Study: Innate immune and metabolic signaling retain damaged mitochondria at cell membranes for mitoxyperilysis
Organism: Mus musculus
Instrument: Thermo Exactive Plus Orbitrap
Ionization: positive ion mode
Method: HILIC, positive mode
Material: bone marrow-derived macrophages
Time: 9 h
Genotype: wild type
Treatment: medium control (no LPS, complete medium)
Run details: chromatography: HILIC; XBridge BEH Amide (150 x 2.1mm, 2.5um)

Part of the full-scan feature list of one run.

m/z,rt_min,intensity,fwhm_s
679.4707,17.93,1.9e6,29
274.9896,17.93,1.6e6,11
473.9635,17.93,1.2e6,31
515.4670,17.93,1.1e6,34
719.9293,17.93,1.1e6,20
801.9327,17.93,1.0e6,11
291.9538,17.93,9.5e5,11
296.9714,17.93,9.0e5,9
637.9268,17.93,8.9e5,18
638.9709,17.93,7.5e5,31
378.9744,17.93,7.1e5,7
400.0668,17.93,7.1e5,9
373.9564,17.93,6.7e5,11
883.9345,17.93,6.6e5,13
537.4762,17.93,6.6e5,11
626.9355,17.93,6.5e5,11
537.9633,17.93,5.6e5,11
460.9776,17.93,5.4e5,9
542.9810,17.93,5.4e5,9
679.4292,17.93,4.9e5,9
395.9384,17.93,4.8e5,9
477.9418,17.93,4.6e5,7
646.0748,17.93,3.9e5,9
178.9925,17.93,3.9e5,36
624.9826,17.93,3.8e5,13
455.9600,17.93,3.4e5,11
760.9729,17.97,3.7e6,27
232.0163,17.97,2.6e6,13
168.0993,17.97,2.5e6,9
597.4694,17.97,2.1e6,31
556.4677,17.97,1.9e6,29
674.0317,17.97,1.7e6,9
146.1174,17.97,1.6e6,9
888.0379,17.97,1.5e6,16
720.4728,17.97,1.5e6,27
696.0137,17.97,1.5e6,9
250.1020,17.97,1.3e6,9
619.4774,17.97,1.2e6,11
652.0506,17.97,1.1e6,9
660.4790,17.97,1.1e6,11
578.4768,17.97,9.7e5,11
778.0163,17.97,9.6e5,9
701.4798,17.97,8.4e5,11
728.5140,17.97,7.9e5,9
860.0187,17.97,6.9e5,9
701.5216,17.97,6.9e5,16
783.4825,17.97,6.6e5,18
742.4817,17.97,6.3e5,11
824.4847,17.97,6.1e5,13
359.0402,17.97,5.6e5,9
723.9494,17.97,5.1e5,11
660.5207,17.97,4.8e5,13
825.0282,17.97,4.6e5,11
619.9644,17.97,4.1e5,9
805.9524,17.97,3.7e5,11
496.4741,17.97,3.5e5,7
159.9955,17.97,3.3e5,13
802.4338,17.97,3.2e5,13
64.0158,17.97,2.4e5,22
724.0327,18.01,3.7e6,13
806.0353,18.01,2.7e6,13
638.4701,18.01,2.2e6,29
824.5264,18.01,1.1e6,16
106.0497,18.01,9.1e5,13
865.5266,18.01,7.7e5,13
843.9774,18.01,5.1e5,22
260.1959,18.01,4.4e5,11
865.4850,18.01,3.9e5,16
455.3123,18.01,2.9e5,43
184.1024,18.01,2.4e5,22
588.0381,18.08,3.8e6,9
342.0290,18.08,3.4e6,9
506.0355,18.08,3.0e6,9
752.0419,18.08,1.9e6,9
802.4756,18.08,1.3e6,29
216.0628,18.08,1.1e6,9
834.0456,18.08,9.4e5,9
783.5240,18.08,8.5e5,16
160.1331,18.08,6.8e5,9
155.0425,18.08,5.1e5,20
195.0026,18.08,4.5e5,9
187.0628,18.08,3.0e5,121
341.0297,18.12,2.8e6,18
761.4732,18.12,1.6e6,27
505.0363,18.12,1.5e6,16
423.0330,18.12,1.4e6,16
843.4761,18.12,1.1e6,25
669.0418,18.12,9.1e5,13
182.1150,18.12,5.8e5,9
761.9745,18.12,5.5e5,29
833.0467,18.12,4.2e5,11
256.9167,18.12,3.5e5,9
790.4902,18.12,3.3e5,11
253.9738,18.12,3.1e5,40
639.0131,18.12,2.9e5,13
802.5170,18.16,3.6e6,22
801.9737,18.16,2.9e6,29
842.9745,18.16,2.5e6,29
761.5149,18.16,2.4e6,50
587.0387,18.16,2.0e6,16
